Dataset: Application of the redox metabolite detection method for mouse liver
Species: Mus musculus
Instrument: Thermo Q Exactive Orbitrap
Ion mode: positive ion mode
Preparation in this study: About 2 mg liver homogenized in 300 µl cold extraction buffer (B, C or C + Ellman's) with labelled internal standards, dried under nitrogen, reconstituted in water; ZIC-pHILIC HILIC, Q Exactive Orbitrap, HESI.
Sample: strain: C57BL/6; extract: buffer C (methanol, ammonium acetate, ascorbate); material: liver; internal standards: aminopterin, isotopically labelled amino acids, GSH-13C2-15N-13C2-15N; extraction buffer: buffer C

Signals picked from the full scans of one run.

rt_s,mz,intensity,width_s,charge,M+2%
1156,137.071,2.4e4,24,-,-
1156,280.911,2.4e4,27,-,-
1157,308.885,1.6e5,35,-,-
1157,374.857,1.1e5,35,-,-
1157,226.936,6.6e4,35,-,-
1157,652.758,5.7e4,50,-,-
1157,139.050,4.6e4,12,-,-
1157,388.851,2.8e4,12,-,-
1159,180.964,1.6e5,56,-,-
1159,484.895,8.9e4,39,-,-
1159,358.880,3.3e4,20,-,-
1159,89.107,2.9e4,74,-,-
1159,676.770,2.3e4,26,-,-
1160,203.053,1.1e5,27,-,-
1160,546.794,8.5e4,33,-,-
1160,398.872,2.9e4,53,-,-
1160,538.804,2.8e4,11,-,-
1160,332.900,2.6e4,21,-,-
1160,173.154,2.5e4,59,-,-
1160,736.739,2.3e4,20,-,-
1162,206.943,4.7e4,54,-,-
1162,480.821,3.6e4,50,-,-
1162,348.878,3.0e4,32,-,-
1162,346.895,2.9e4,20,-,-
1162,464.844,2.8e4,23,-,-
1162,412.866,2.5e4,21,-,-
1163,286.928,9.3e4,50,-,-
1163,586.786,6.3e4,24,-,-
1163,484.844,6.1e4,42,-,-
1163,312.907,4.4e4,48,-,-
1163,378.905,4.1e4,51,-,-
1163,104.107,3.0e4,75,-,-
1163,226.904,2.7e4,39,-,-
1163,798.712,2.4e4,21,-,-
1165,418.871,5.5e4,45,-,-
1165,186.185,2.8e4,222,-,-
1165,159.065,2.3e4,15,-,-
1165,168.138,2.2e4,71,-,-
1166,478.838,3.6e4,18,-,-
1166,897.755,2.6e4,26,-,-
1168,128.948,4.4e4,20,-,-
1168,150.091,2.6e4,9,-,-
1168,185.154,2.5e4,33,-,-
1169,139.050,4.1e4,9,-,-
1169,549.803,3.8e4,39,-,-
1169,590.807,3.7e4,39,-,-
1169,774.742,3.6e4,30,-,-
1169,758.721,3.3e4,23,-,-
1169,516.816,3.0e4,14,-,-
1169,740.784,2.7e4,32,-,-
1169,317.191,2.7e4,29,-,-
1169,526.830,2.4e4,20,-,-
1169,179.128,2.3e4,12,-,-
1169,679.770,2.3e4,11,-,-
1171,592.802,1.9e5,35,-,-
1171,531.816,7.1e4,36,-,-
1171,352.900,5.3e4,45,-,-
1171,454.842,4.9e4,56,-,-
1171,623.827,4.3e4,33,-,-
1171,526.883,4.0e4,41,-,-
1171,496.820,2.7e4,35,-,-
1172,358.892,1.5e5,42,-,-
1172,742.757,7.0e4,38,-,-
1172,581.838,4.9e4,33,-,-
1172,626.789,3.7e4,24,-,-
1172,341.885,3.5e4,44,-,-
1172,749.800,3.4e4,27,-,-
1172,668.779,2.9e4,8,-,-
1174,318.900,2.5e5,44,-,-
1174,570.847,9.6e4,39,-,-
1174,550.837,4.4e4,32,-,-
1174,524.836,4.0e4,38,-,-
1174,199.130,3.7e4,38,-,-
1174,553.814,3.6e4,36,-,-
1174,215.125,3.1e4,38,-,-
1174,796.726,2.9e4,12,-,-
1175,354.895,1.1e5,41,-,-
1175,499.828,6.1e4,29,-,-
1175,498.831,5.5e4,36,-,-
1175,802.783,4.4e4,29,-,-
1175,835.755,3.8e4,27,-,-
1175,707.809,3.6e4,26,-,-
1175,866.726,3.3e4,38,-,-
1177,314.902,2.1e5,42,-,-
1177,129.957,9.3e4,39,-,-
1177,551.812,6.0e4,32,-,-
1177,771.782,3.6e4,33,-,-
1177,700.765,3.1e4,24,-,-
1177,659.777,2.6e4,21,-,-
1179,402.882,2.0e5,41,-,-
1179,252.928,1.7e5,44,-,-
1179,614.810,1.5e5,36,-,-
1179,541.820,9.6e4,29,-,-
1179,698.765,8.9e4,36,-,-
1179,486.864,6.8e4,42,-,-
1179,822.793,6.7e4,36,-,-
1179,128.949,6.4e4,32,-,-
1179,464.882,6.2e4,41,-,-
1179,128.959,5.5e4,45,-,-
1179,632.846,5.1e4,39,-,-
1179,928.756,4.8e4,35,-,-
1179,709.782,4.4e4,27,-,-
1179,751.774,4.2e4,26,-,-
1179,813.774,3.7e4,30,-,-
1179,548.865,3.5e4,29,-,-
1179,822.742,3.4e4,26,-,-
1179,539.847,2.9e4,23,-,-
1179,656.777,2.4e4,32,-,-
1179,84.044,2.4e4,33,-,-
1179,201.087,2.3e4,29,-,-
1179,445.120,2.3e4,38,-,-
1179,570.808,2.3e4,14,-,-
1180,424.864,2.3e5,41,-,-
1180,636.793,1.9e5,36,-,-
1180,592.828,1.5e5,35,-,-
1180,720.775,1.2e5,36,-,-
1180,296.918,1.2e5,42,-,-
1180,804.758,1.0e5,33,-,-
1180,764.738,1.0e5,36,-,-
1180,826.739,7.2e4,33,-,-
1180,584.799,6.8e4,39,-,-
1180,398.885,6.8e4,39,-,-
1180,738.811,6.1e4,33,-,-
1180,130.958,5.5e4,41,-,-
1180,665.820,5.2e4,32,-,-
1180,656.802,4.6e4,24,-,-
1180,466.841,4.5e4,30,-,-
1180,844.774,4.4e4,35,-,-
1180,729.793,4.2e4,32,-,-
1180,696.819,3.9e4,36,-,-
1180,870.702,3.6e4,35,-,-
1180,815.746,3.3e4,27,-,-
1180,612.837,3.1e4,30,-,-
1180,261.121,3.1e4,74,-,-
1180,689.773,2.8e4,14,-,-
1180,800.811,2.7e4,27,-,-
1180,173.078,2.5e4,23,-,-
1180,136.076,2.5e4,66,-,-
1180,342.886,2.4e4,36,-,-
1182,208.938,2.5e5,45,-,-
1182,234.077,2.0e5,44,-,-
1182,698.792,1.2e5,38,-,-
1182,316.188,1.1e5,56,-,-
1182,676.810,1.0e5,35,-,-
1182,654.829,9.1e4,41,-,-
1182,594.802,6.2e4,20,-,-
1182,425.287,5.7e4,38,-,-
1182,791.793,5.4e4,29,-,-
1182,212.033,5.1e4,29,-,-
1182,557.246,4.4e4,51,-,-
1182,833.784,4.2e4,32,-,-
1182,273.167,4.1e4,53,-,-
1182,793.765,4.0e4,23,-,-
1182,188.129,3.3e4,11,-,-
1182,837.726,3.1e4,21,-,-
1182,223.096,2.3e4,45,-,-
1183,420.867,1.2e5,41,-,-
1183,782.774,8.4e4,35,-,-
1183,605.792,7.7e4,30,-,-
1183,128.949,5.7e4,26,-,-
1183,645.810,5.5e4,29,-,-
1183,519.839,5.4e4,24,-,-
1183,687.800,4.7e4,32,-,-
1183,217.104,4.5e4,44,-,-
1183,604.795,4.2e4,27,-,-
1183,780.801,3.7e4,23,-,-
1183,886.765,3.7e4,26,-,-
1183,678.769,3.7e4,26,-,-
1183,690.762,3.6e4,24,-,-
1183,435.855,2.9e4,24,-,-
1183,478.837,2.5e4,23,-,-
1183,917.766,2.3e4,20,-,-
1183,785.734,2.3e4,20,-,-
1183,87.092,2.2e4,17,-,-
1185,658.774,2.6e5,38,-,-
1185,625.787,5.5e4,29,-,-
1185,583.810,5.5e4,29,-,-
1185,637.780,5.4e4,27,-,-
1185,711.755,5.0e4,24,-,-
1185,634.819,4.9e4,35,-,-
1185,932.701,4.1e4,36,-,-
1185,157.083,4.1e4,39,-,-
1185,718.802,4.0e4,30,-,-
1185,848.718,3.9e4,26,-,-
1185,888.737,2.3e4,17,-,-
1186,508.846,1.2e5,39,-,-
1186,603.819,5.1e4,30,-,-
1186,906.775,4.9e4,32,-,-
1186,667.793,4.4e4,27,-,-
1186,444.851,3.7e4,39,-,-
1186,380.900,3.5e4,42,-,-
1186,855.765,3.3e4,26,-,-
1186,166.975,3.3e4,27,-,-
1186,853.791,2.8e4,15,-,-
1188,795.737,3.1e4,21,-,-
1188,875.773,2.6e4,29,-,-
1189,487.841,7.1e4,36,1,-
1189,824.766,3.6e4,23,-,-
1191,530.829,1.8e5,38,-,-
1191,760.792,6.2e4,27,-,-
1191,561.828,5.8e4,33,-,-
1191,716.828,4.1e4,38,-,-
1191,910.721,3.5e4,29,-,-
1191,954.682,3.4e4,32,-,-
1191,864.783,2.7e4,24,-,-
1191,912.694,2.5e4,21,-,-
1191,151.075,2.3e4,47,-,-
1192,144.927,2.8e5,8,-,-
1192,128.950,5.3e4,14,-,-
1192,212.936,2.3e4,26,-,-
1192,182.024,2.2e4,14,-,-
1194,139.050,6.0e4,27,-,-
1194,464.143,3.1e4,112,-,-
1194,692.748,3.1e4,45,-,-
1194,602.786,2.9e4,6,-,-
1194,655.766,2.8e4,29,-,-
1194,261.131,2.8e4,30,-,-
1194,726.786,2.5e4,12,-,-
1194,532.384,2.2e4,27,-,-
1195,378.879,5.6e4,44,-,-
1195,576.410,2.9e4,41,-,-
1195,162.113,2.6e4,23,-,-
1195,190.050,2.4e4,12,-,-
1195,252.123,2.3e4,47,-,-
1197,114.055,2.2e4,39,-,-
1198,674.747,5.8e4,12,-,-
1198,608.802,3.3e4,9,-,-
1200,568.784,9.9e4,11,-,-
1200,608.777,4.6e4,12,-,-
1200,630.782,4.1e4,11,-,-
1200,736.744,3.0e4,23,-,-
1200,798.747,2.5e4,6,-,-
1201,462.820,1.2e5,14,-,-
1201,502.813,8.6e4,12,-,-
1201,330.876,4.3e4,11,-,-
1201,440.838,4.1e4,12,-,-
1201,668.736,3.1e4,6,-,-
1201,436.841,2.7e4,9,-,-
1201,164.136,2.4e4,30,-,-
1201,480.856,2.2e4,6,-,-
1201,292.882,2.2e4,9,-,-
1203,356.856,2.4e5,12,-,-
1203,396.848,2.2e5,12,-,-
1203,334.874,6.7e4,12,-,-
1203,268.902,5.0e4,9,-,-
1203,84.911,4.1e4,29,-,-
1203,418.856,3.9e4,12,-,-
1203,252.890,3.8e4,12,-,-
1203,690.721,2.6e4,6,-,-
1203,302.902,2.6e4,8,-,-
1203,220.133,2.2e4,41,-,-
1204,184.920,2.7e5,12,-,-
1204,584.758,6.7e4,8,-,-
1204,518.787,6.7e4,11,-,-
1204,218.896,5.8e4,12,-,-
1204,324.859,4.6e4,9,-,-
1204,390.831,4.3e4,8,-,-
1204,430.823,3.6e4,9,-,-
1204,115.075,2.5e4,53,-,-
1204,685.202,2.2e4,21,-,-
1206,372.830,1.9e5,9,-,-
1206,146.926,1.4e5,14,-,-
1206,412.822,1.4e5,9,-,-
1206,478.794,1.0e5,9,-,-
1206,494.768,1.0e5,8,-,-
1206,224.912,8.0e4,12,-,-
1206,196.938,5.1e4,17,-,-
1206,600.732,4.9e4,6,-,-
1206,534.761,4.5e4,9,-,-
1206,308.856,4.0e4,12,-,-
1206,434.830,3.7e4,8,-,-
1206,284.867,3.6e4,11,-,-
1206,500.869,2.4e4,6,-,-
1206,406.804,2.4e4,9,-,-
1206,163.079,2.2e4,30,-,-
1207,388.803,1.4e5,12,-,-
1207,428.796,9.8e4,11,-,-
1207,350.848,5.3e4,12,-,-
1207,268.863,5.2e4,14,-,-
1207,340.833,3.4e4,12,-,-
1207,450.804,3.2e4,9,-,-
1207,616.706,3.2e4,6,-,-
1207,222.917,3.1e4,11,-,-
1207,355.105,3.1e4,24,-,-
1207,472.786,2.9e4,9,-,-
1207,446.796,2.9e4,9,-,-
1207,532.385,2.2e4,14,-,-
1209,390.801,3.3e4,8,-,-
1209,240.886,3.0e4,12,-,-
1209,446.768,2.9e4,8,-,-
1209,632.679,2.7e4,14,-,-
1209,512.740,2.2e4,8,-,-
1210,510.742,6.8e4,11,-,-
1210,300.841,3.5e4,14,-,-
1210,178.903,2.6e4,23,-,-
1210,360.829,2.4e4,17,-,-
1210,488.760,2.3e4,6,-,-
1212,200.894,2.3e5,17,-,-
1212,322.832,2.1e5,14,-,-
1212,404.777,1.3e5,14,-,-
1212,284.837,1.0e5,17,-,-
1212,526.716,7.7e4,11,-,-
1212,234.870,5.4e4,18,-,-
1212,366.822,5.1e4,11,-,-
1212,504.735,3.9e4,12,-,-
1212,202.892,3.7e4,17,-,-
1212,422.778,2.9e4,11,-,-
1212,462.741,2.4e4,14,-,-
1213,444.770,7.9e4,11,-,-
1213,460.744,6.4e4,14,-,-
1213,324.830,5.0e4,14,-,-
1213,466.778,4.5e4,14,-,-
1213,544.752,4.4e4,12,-,-
1213,406.775,3.6e4,15,-,-
1213,528.778,2.9e4,12,-,-
1213,384.793,2.7e4,11,-,-
1213,234.923,2.4e4,14,-,-
1213,661.748,2.3e4,14,-,-
1215,682.662,3.0e4,41,-,-
1215,606.752,2.9e4,15,-,-
1215,544.688,2.8e4,14,-,-
1215,438.752,2.7e4,30,-,-
1215,294.857,2.4e4,24,-,-
1216,420.751,1.3e5,47,-,-
1216,542.690,6.2e4,14,-,-
1216,340.804,5.4e4,21,-,-
1216,482.752,4.7e4,33,-,-
1216,356.806,3.2e4,12,-,-
1216,251.070,2.7e4,26,-,-
1216,680.601,2.6e4,26,-,-
1219,300.811,1.4e5,47,-,-
1219,398.770,1.1e5,41,-,-
1219,382.796,8.3e4,20,-,-
1219,422.749,5.0e4,24,-,-
1219,400.768,4.4e4,41,-,-
1219,782.619,3.2e4,41,-,-
1219,344.839,2.8e4,11,-,-
1219,462.768,2.6e4,29,-,-
1219,539.684,2.3e4,15,-,-
1219,766.645,2.2e4,14,-,-
1221,460.770,5.4e4,42,-,-
1221,662.680,2.9e4,36,-,-
1221,644.707,2.6e4,42,-,-
1221,238.180,2.4e4,18,-,-
1222,117.139,2.9e4,32,-,-
1222,560.661,2.8e4,41,-,-
1222,620.662,2.6e4,23,-,-
1222,658.614,2.3e4,20,-,-
1224,360.814,4.7e4,44,-,-
1224,562.724,3.6e4,17,-,-
1224,720.619,3.1e4,41,-,-
1225,696.575,2.2e4,30,-,-
1227,660.682,7.2e4,30,-,-
1227,218.866,6.2e4,47,-,-
1227,700.635,3.1e4,33,-,-
1228,498.726,7.1e4,38,-,-
1228,500.724,3.1e4,36,-,-
1228,784.617,3.0e4,21,-,-
1228,774.546,2.3e4,23,-,-
1230,243.980,1.7e5,50,-,-
1230,438.723,5.5e4,38,-,-
1230,318.783,3.4e4,30,-,-
1230,288.007,2.7e4,36,-,-
1230,836.549,2.7e4,32,-,-
1230,712.547,2.6e4,11,-,-
1230,776.546,2.4e4,9,-,-
1230,215.103,2.3e4,11,-,-
1231,138.919,6.9e4,38,-,-
1231,278.829,5.2e4,41,-,-
1231,578.698,4.0e4,30,-,-
1231,636.637,3.7e4,38,1,-
1231,714.610,2.9e4,21,-,-
1231,606.634,2.4e4,18,-,-
1233,638.700,5.9e4,27,-,-
1233,552.656,5.6e4,20,-,-
1233,378.786,5.5e4,30,-,-
1233,616.653,3.8e4,21,-,-
1233,176.867,2.7e4,29,-,-
1233,676.586,2.6e4,17,-,-
1233,510.663,2.6e4,21,-,-
1233,470.701,2.3e4,38,-,-
1233,758.570,2.2e4,32,-,-
1233,188.129,2.2e4,17,-,-
1234,316.785,1.9e5,32,-,-
1234,370.754,1.9e5,32,-,-
1234,414.744,1.3e5,30,-,-
1234,372.752,8.8e4,32,-,-
1234,558.664,6.4e4,38,-,-
1234,614.655,5.1e4,24,-,-
1234,622.726,4.8e4,36,-,-
1234,590.611,4.1e4,24,-,-
1234,516.698,3.8e4,26,-,-
1234,576.635,3.6e4,30,-,-
1234,752.566,3.0e4,17,-,-
1234,545.666,2.8e4,20,-,-
1234,776.611,2.7e4,21,-,-
1234,528.693,2.4e4,11,-,-
1234,616.628,2.3e4,15,-,-
1234,624.724,2.3e4,30,-,-
1236,232.842,2.2e5,36,-,-
